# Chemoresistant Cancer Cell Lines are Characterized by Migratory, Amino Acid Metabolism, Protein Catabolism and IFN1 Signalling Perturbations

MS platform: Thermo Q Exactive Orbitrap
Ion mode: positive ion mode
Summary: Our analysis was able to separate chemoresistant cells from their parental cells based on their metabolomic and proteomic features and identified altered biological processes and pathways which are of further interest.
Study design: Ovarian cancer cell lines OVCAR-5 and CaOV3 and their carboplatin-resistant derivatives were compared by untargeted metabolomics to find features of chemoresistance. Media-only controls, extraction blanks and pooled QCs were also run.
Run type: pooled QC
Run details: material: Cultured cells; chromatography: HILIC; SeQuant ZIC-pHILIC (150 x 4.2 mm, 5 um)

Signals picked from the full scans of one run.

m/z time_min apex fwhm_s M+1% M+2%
416.8770 14.39 1.7e6 14 - -
500.8598 14.41 5.3e6 14 - -
358.2443 14.41 4.4e6 10 25 -
596.9402 14.41 4.0e6 12 - -
294.8730 14.41 3.4e6 14 - -
438.8591 14.41 3.2e6 11 - -
584.8417 14.41 2.7e6 11 - -
343.1644 14.41 1.8e6 14 - -
334.8662 14.41 1.3e6 9 - -
586.8384 14.41 1.3e6 8 - -
334.8913 14.41 1.3e6 19 - -
598.9384 14.41 1.2e6 8 - -
339.9634 14.41 1.2e6 4 - -
511.9691 14.41 1.2e6 12 - -
354.8764 14.42 5.2e6 16 - -
534.9404 14.42 1.7e6 11 - -
212.0177 14.42 1.2e6 4 - -
670.8184 14.42 1.1e6 6 - -
738.8801 14.42 1.0e6 7 - -
332.8943 14.44 4.3e6 18 - -
332.8686 14.44 3.8e6 14 - -
233.9991 14.44 2.6e6 8 - -
272.8914 14.44 2.6e6 13 - -
502.8573 14.44 1.9e6 10 - -
654.8982 14.44 1.5e6 12 - -
398.8400 14.45 3.5e6 14 - -
376.8584 14.45 2.7e6 15 - -
352.8318 14.45 2.2e6 19 - -
130.0500 14.45 2.2e6 16 - -
282.9930 14.45 2.1e6 15 - -
558.8171 14.45 1.9e6 15 - -
356.8735 14.45 1.7e6 23 - -
340.9513 14.45 1.5e6 15 - -
104.9925 14.45 1.4e6 16 - -
642.7996 14.45 1.3e6 18 - -
391.1017 14.45 1.1e6 13 - -
764.9058 14.45 1.1e6 7 - -
228.9015 14.47 4.2e6 22 - -
87.0789 14.47 3.2e6 8 - -
570.9165 14.47 2.3e6 12 - -
390.8277 14.47 2.1e6 15 - -
164.9479 14.47 1.8e6 13 - -
476.8332 14.47 1.6e6 21 - -
572.9142 14.47 1.5e6 11 - -
496.8177 14.47 1.4e6 9 - -
385.9102 14.47 1.4e6 12 - -
331.9936 14.47 1.3e6 14 - -
173.0297 14.47 1.3e6 7 - -
212.0531 14.48 5.2e6 13 - -
412.8351 14.48 1.9e6 19 - -
544.8928 14.48 1.7e6 15 - -
353.9761 14.48 1.6e6 15 - -
456.7988 14.48 1.3e6 5 - -
128.9367 14.48 1.2e6 8 - -
188.9091 14.50 3.9e6 25 - -
162.9512 14.50 3.8e6 15 - -
460.0100 14.50 1.7e6 13 - -
531.8937 14.50 1.2e6 9 - -
644.7963 14.50 1.1e6 12 - -
498.8146 14.50 1.0e6 7 - -
350.8346 14.51 4.1e6 19 - -
269.9934 14.51 3.7e6 11 - -
132.1134 14.51 3.4e6 6 - -
222.9721 14.51 3.1e6 14 - -
327.9520 14.51 2.8e6 15 - -
151.0480 14.51 2.4e6 12 - -
186.0114 14.51 2.4e6 13 - -
159.9958 14.51 2.3e6 13 - -
415.9762 14.51 1.1e6 5 - -
329.9489 14.51 1.1e6 8 - -
305.9700 14.51 1.1e6 5 - -
473.9349 14.51 8.3e5 5 - -
474.8353 14.53 2.6e6 16 - -
200.0408 14.53 2.1e6 15 - -
203.0157 14.53 1.5e6 15 - -
458.7961 14.53 1.2e6 6 - -
395.2149 14.54 3.7e6 47 - -
280.0919 14.54 2.4e6 10 - -
243.9698 14.54 1.8e6 10 - -
204.0220 14.54 1.6e6 14 - -
130.0636 14.54 1.6e6 11 - -
363.0278 14.54 1.4e6 6 - -
305.0694 14.54 1.3e6 7 - -
389.9527 14.54 1.2e6 7 - -
337.1246 14.54 1.1e6 8 - -
303.9261 14.54 8.5e5 12 - -
383.1157 14.56 4.5e6 16 - -
286.8600 14.56 3.1e6 30 - -
261.9803 14.56 2.1e6 12 - -
408.7929 14.56 1.4e6 30 - -
434.8169 14.56 1.3e6 8 - -
518.8692 14.56 1.0e6 6 - -
142.0477 14.57 2.9e6 7 - -
223.9850 14.57 2.6e6 15 - -
477.3314 14.57 1.7e6 8 - -
198.0974 14.57 1.7e6 14 - -
312.1316 14.57 1.4e6 9 - -
402.0507 14.57 1.3e6 13 - -
402.9517 14.57 1.1e6 15 - -
395.8641 14.57 1.1e6 10 - -
157.0741 14.57 1.1e6 13 - -
361.1824 14.57 1.1e6 5 - -
414.8325 14.57 1.0e6 15 - -
315.1427 14.59 3.7e6 9 - -
281.9436 14.59 2.6e6 13 - -
179.0485 14.59 1.9e6 17 - -
332.0690 14.59 1.7e6 14 - -
515.0767 14.59 1.3e6 8 - -
573.0345 14.59 1.3e6 7 - -
110.0714 14.60 4.7e6 14 - -
279.9465 14.60 3.8e6 13 - -
337.9049 14.60 2.9e6 10 - -
301.9285 14.60 1.6e6 15 - -
229.1183 14.60 1.5e6 14 - -
532.7939 14.60 1.3e6 20 - -
470.1436 14.60 1.3e6 11 - -
328.8530 14.62 3.1e6 26 - -
491.9513 14.62 2.5e6 13 - -
339.9019 14.62 2.4e6 13 - -
347.0953 14.62 1.8e6 6 - -
236.0726 14.62 1.5e6 10 - -
355.9001 14.62 1.5e6 7 - -
345.9492 14.62 9.6e5 5 - -
341.8990 14.62 8.1e5 11 - -
331.0762 14.63 5.5e6 13 - -
310.0850 14.63 4.6e6 15 - -
118.0864 14.63 3.8e6 16 - -
252.0777 14.63 3.6e6 12 - -
174.0113 14.63 2.6e6 11 - -
547.9121 14.63 1.9e6 12 - -
396.0183 14.63 1.6e6 13 - -
125.0761 14.63 1.2e6 8 - -
453.9769 14.63 1.2e6 9 - -
165.0882 14.63 1.2e6 7 - -
470.7941 14.63 1.2e6 11 - -
330.0932 14.63 1.2e6 8 - -
397.8603 14.63 1.1e6 11 - -
489.9543 14.65 3.2e6 15 - -
194.1025 14.65 2.0e6 20 - -
297.9416 14.65 1.4e6 11 - -
513.1385 14.65 1.2e6 9 - -
268.0296 14.65 1.1e6 14 - -
191.9771 14.66 3.8e6 13 - -
549.9092 14.66 2.1e6 10 - -
231.9699 14.66 1.9e6 13 - -
425.8091 14.66 1.3e6 8 - -
206.0873 14.66 1.3e6 8 - -
330.0524 14.66 1.1e6 10 - -
455.8198 14.66 9.7e5 11 - -
347.8868 14.66 8.1e5 6 - -
134.0189 14.68 5.3e6 13 - -
262.0507 14.68 3.4e6 19 - -
266.0108 14.68 2.1e6 19 - -
94.0622 14.68 2.0e6 11 - -
607.8679 14.68 1.7e6 14 - -
364.7813 14.68 1.6e6 20 - -
193.9746 14.68 1.5e6 13 - -
365.8527 14.68 1.5e6 9 - -
309.8912 14.68 1.1e6 9 - -
534.7911 14.68 1.0e6 16 - -
343.9540 14.69 1.9e6 15 - -
289.9287 14.69 1.6e6 8 - -
248.8649 14.69 1.3e6 28 - -
367.8500 14.69 1.1e6 12 - -
291.9257 14.69 1.0e6 7 - -
185.3445 14.71 3.1e6 9 - -
182.8157 14.71 3.0e6 8 - -
389.1208 14.71 2.3e6 10 - -
249.9358 14.71 1.5e6 13 - -
401.9128 14.71 1.4e6 12 - -
287.9926 14.71 1.4e6 18 - -
472.7903 14.71 1.3e6 25 - -
233.0597 14.71 1.0e6 12 - -
228.0374 14.72 5.2e6 16 - -
285.9956 14.72 4.0e6 14 - -
86.0964 14.72 2.5e6 12 - -
307.8944 14.72 1.2e6 13 - -
506.7703 14.72 1.1e6 20 - -
504.7257 14.72 8.9e5 11 - -
146.9817 14.74 3.7e6 18 - -
91.0584 14.74 2.2e6 5 - -
213.0983 14.74 2.0e6 39 - -
444.7699 14.74 1.3e6 17 - -
251.9335 14.74 1.3e6 14 - -
247.0816 14.74 1.2e6 10 - -
345.9513 14.74 1.0e6 6 - -
98.9839 14.75 3.4e6 23 - -
154.1003 14.75 1.6e6 10 - -
381.9267 14.75 1.4e6 22 - -
400.7811 14.75 1.0e6 7 - -
455.3493 14.75 8.2e5 17 - -
184.0376 14.77 3.3e6 10 - -
410.7901 14.77 1.4e6 24 - -
478.7021 14.77 1.2e6 13 - -
224.8856 14.77 9.8e5 10 - -
323.9688 14.77 8.1e5 11 - -
214.0911 14.78 1.8e6 26 - -
480.6983 14.78 8.6e5 13 - -
390.8271 14.78 8.1e5 8 - -
184.1396 14.80 5.5e6 15 - -
379.9299 14.80 1.4e6 22 - -
508.7679 14.80 1.4e6 20 - -
514.6787 14.80 1.2e6 15 - -
342.8005 14.80 9.1e5 12 - -
321.9712 14.81 1.4e6 33 - -
542.7003 14.81 1.4e6 10 - -
403.9089 14.81 1.3e6 17 - -
480.7464 14.81 1.2e6 11 - -
600.6569 14.81 1.2e6 10 - -
484.7406 14.81 1.2e6 10 - -
338.8059 14.81 1.0e6 18 - -
634.5891 14.81 8.6e5 6 - -
184.1092 14.83 3.3e6 10 - -
187.0809 14.83 1.6e6 14 - -
520.8663 14.83 1.3e6 29 - -
608.5665 14.83 1.2e6 11 - -
198.0975 14.84 3.1e6 15 - -
267.0975 14.84 2.0e6 7 - -
784.4370 14.84 1.5e6 11 - -
755.6633 14.84 1.5e6 7 - -
606.5677 14.84 1.4e6 8 - -
494.6453 14.84 1.2e6 7 - -
696.5371 14.84 1.2e6 23 - -
566.7255 14.84 1.1e6 13 - -
436.8836 14.86 3.3e6 23 - -
610.7588 14.86 2.4e6 17 - -
180.0870 14.86 1.4e6 15 - -
486.6578 14.86 1.4e6 15 - -
672.7111 14.86 1.3e6 15 - -
776.5222 14.86 1.1e6 7 - -
544.6164 14.86 8.3e5 6 - -
242.0767 14.88 4.6e6 10 - -
762.6171 14.88 2.4e6 8 - -
550.8047 14.88 1.6e6 15 - -
482.7437 14.88 1.4e6 15 - -
171.1127 14.88 1.2e6 36 - -
202.8568 14.88 1.1e6 5 - -
179.9328 14.88 9.0e5 12 - -
373.2330 14.89 5.1e6 34 - -
496.8407 14.89 4.3e6 17 - -
552.8018 14.89 2.9e6 19 - -
757.6618 14.89 1.5e6 19 - -
765.5765 14.89 1.4e6 17 - -
769.5708 14.89 1.4e6 15 - -
540.7020 14.89 1.2e6 15 - -
279.6857 14.89 1.1e6 8 - -
608.7631 14.89 1.1e6 9 - -
558.9887 14.89 9.2e5 13 - -
778.4465 14.89 9.2e5 7 - -
495.8467 14.89 8.0e5 9 - -
760.6205 14.91 1.7e6 8 - -
263.0080 14.91 1.6e6 19 - -
750.7092 14.91 1.2e6 20 - -
492.8458 14.92 4.1e6 21 - -
380.9221 14.92 3.0e6 17 - -
612.7558 14.92 2.0e6 16 - -
498.8373 14.92 1.7e6 17 - -
616.9460 14.92 1.7e6 13 - -
670.7142 14.92 1.6e6 11 - -
614.7527 14.92 1.3e6 19 - -
728.6708 14.92 1.1e6 7 - -
759.6596 14.92 9.5e5 21 - -
554.7988 14.94 2.5e6 22 - -
480.8329 14.94 2.1e6 12 - -
542.7861 14.94 1.8e6 18 - -
752.7038 14.94 1.3e6 24 - -
602.9377 14.94 1.2e6 9 - -
614.9491 14.94 1.1e6 14 - -
540.7890 14.95 2.0e6 16 - -
668.7180 14.95 1.7e6 21 - -
499.0326 14.95 1.5e6 15 - -
402.9516 14.95 1.4e6 14 - -
598.7467 14.95 1.4e6 14 - -
282.9933 14.95 1.1e6 20 - -
544.8931 14.95 1.1e6 9 - -
250.1607 14.95 1.1e6 21 - -
518.8694 14.95 9.0e5 20 - -
366.9128 14.97 5.1e6 15 - -
261.0110 14.97 4.6e6 18 - -
381.1027 14.97 4.3e6 11 - -
220.0190 14.97 3.9e6 12 - -
482.8302 14.97 3.8e6 13 - -
424.8715 14.97 3.6e6 15 - -
434.8866 14.97 2.5e6 16 - -
426.8684 14.97 2.0e6 14 - -
487.0204 14.97 1.8e6 8 - -
546.9769 14.97 1.4e6 8 - -
250.0022 14.97 1.3e6 7 - -
532.9670 14.97 1.1e6 5 - -
310.9515 14.97 1.1e6 11 - -
374.2361 14.97 1.0e6 25 - -
164.9480 14.97 1.0e6 18 - -
501.0306 14.97 1.0e6 9 - -
277.9778 14.97 9.9e5 14 - -
534.9644 14.97 8.9e5 5 - -
364.9159 14.98 5.2e6 15 - -
422.8743 14.98 3.3e6 14 - -
429.0617 14.98 2.6e6 10 - -
438.8811 14.98 1.7e6 16 - -
322.9640 14.98 1.7e6 13 - -
544.9793 14.98 1.6e6 8 - -
475.0085 14.98 1.6e6 10 - -
371.1033 14.98 1.6e6 8 - -
604.9343 14.98 1.5e6 11 - -
600.7443 14.98 1.4e6 17 - -
538.7918 14.98 1.4e6 14 - -
299.9599 14.98 1.2e6 11 - -
352.1240 14.98 1.2e6 12 - -
556.9907 14.98 1.1e6 9 - -
250.9960 15.00 4.0e6 14 - -
484.8272 15.00 2.4e6 14 - -
417.0498 15.00 1.8e6 10 - -
477.0057 15.00 1.5e6 5 - -
499.9711 15.00 1.4e6 8 - -
489.0177 15.00 1.3e6 10 - -
328.9392 15.00 1.2e6 16 - -
340.9514 15.00 1.0e6 15 - -
396.2178 15.00 9.3e5 27 - -
154.0874 15.01 3.6e6 15 - -
359.0908 15.01 2.5e6 9 - -
452.0280 15.01 2.2e6 9 - -
131.0474 15.01 1.7e6 12 - -
337.1092 15.01 1.7e6 10 - -
242.0013 15.01 1.5e6 11 - -
557.9296 15.01 1.5e6 11 - -
511.9837 15.01 1.4e6 8 - -
615.8879 15.01 1.2e6 10 - -
170.0556 15.01 9.0e5 11 - -
386.8973 15.01 8.3e5 9 - -
85.0477 15.01 8.3e5 13 - -
171.0766 15.03 4.9e6 15 - -
440.0158 15.03 3.5e6 10 - -
213.0220 15.03 2.9e6 11 - -
192.0436 15.03 2.9e6 11 - -
270.9808 15.03 2.6e6 16 - -
368.9096 15.03 1.9e6 13 - -
555.9327 15.03 1.6e6 11 - -
442.0129 15.03 1.3e6 5 - -
394.0689 15.03 1.3e6 10 - -
567.7475 15.03 9.9e5 12 - -
253.0147 15.03 9.2e5 11 - -
152.0317 15.04 4.4e6 11 - -
382.0570 15.04 4.2e6 11 - -
130.0583 15.04 3.1e6 15 - -
497.9741 15.04 2.4e6 9 - -
372.0872 15.04 2.1e6 9 - -
569.9423 15.04 2.0e6 10 - -
405.0224 15.04 1.8e6 10 - -
567.9448 15.04 1.8e6 8 - -
338.0938 15.04 1.8e6 10 - -
520.9405 15.04 1.8e6 7 - -
154.0743 15.04 1.4e6 12 - -
110.0272 15.04 1.3e6 22 - -
685.8574 15.04 1.2e6 10 - -
613.8895 15.04 9.7e5 9 - -
451.8316 15.04 8.2e5 10 - -
360.0751 15.06 4.6e6 9 - -
253.9986 15.06 2.6e6 11 - -
462.9814 15.06 2.1e6 7 - -
509.9866 15.06 1.9e6 12 - -
213.0484 15.06 9.9e5 10 - -
377.9298 15.06 9.2e5 16 - -
445.8407 15.07 4.2e6 14 - -
563.7544 15.07 2.3e6 11 - -
391.8763 15.07 1.9e6 11 - -
578.8983 15.07 1.5e6 5 - -
339.0775 15.07 1.4e6 9 - -
522.9380 15.07 1.4e6 7 - -
136.0639 15.07 1.2e6 15 - -
415.9030 15.07 8.2e5 7 - -
387.8819 15.09 5.2e6 13 - -
389.8789 15.09 5.1e6 13 - -
170.0426 15.09 4.4e6 10 - -
383.0404 15.09 2.8e6 8 - -
311.9572 15.09 2.6e6 11 - -
147.0271 15.09 2.5e6 8 - -
361.0586 15.09 2.5e6 7 - -
503.7992 15.09 2.1e6 11 - -
580.8954 15.09 1.1e6 6 - -
313.9543 15.09 1.0e6 10 - -
473.8611 15.09 9.3e5 9 - -
130.0874 15.09 8.0e5 4 - -
464.9789 15.09 8.0e5 5 - -
147.0570 15.10 5.3e6 5 - -
449.8350 15.10 3.3e6 9 - -
505.7965 15.10 3.1e6 13 - -
130.0337 15.10 2.2e6 7 - -
561.7575 15.10 1.8e6 9 - -
507.7935 15.12 2.4e6 10 - -
621.7119 15.12 1.1e6 15 - -
623.7096 15.12 1.1e6 11 - -
638.8520 15.12 9.2e5 7 - -
333.9176 15.12 8.1e5 9 - -
565.7517 15.13 2.0e6 12 - -
413.9050 15.13 1.1e6 11 - -
369.9152 15.13 9.5e5 9 - -
192.1383 15.15 4.9e6 10 15 -
144.0657 15.15 3.4e6 11 - -
258.6626 15.15 8.4e5 5 - -
228.0218 15.16 1.4e6 10 - -
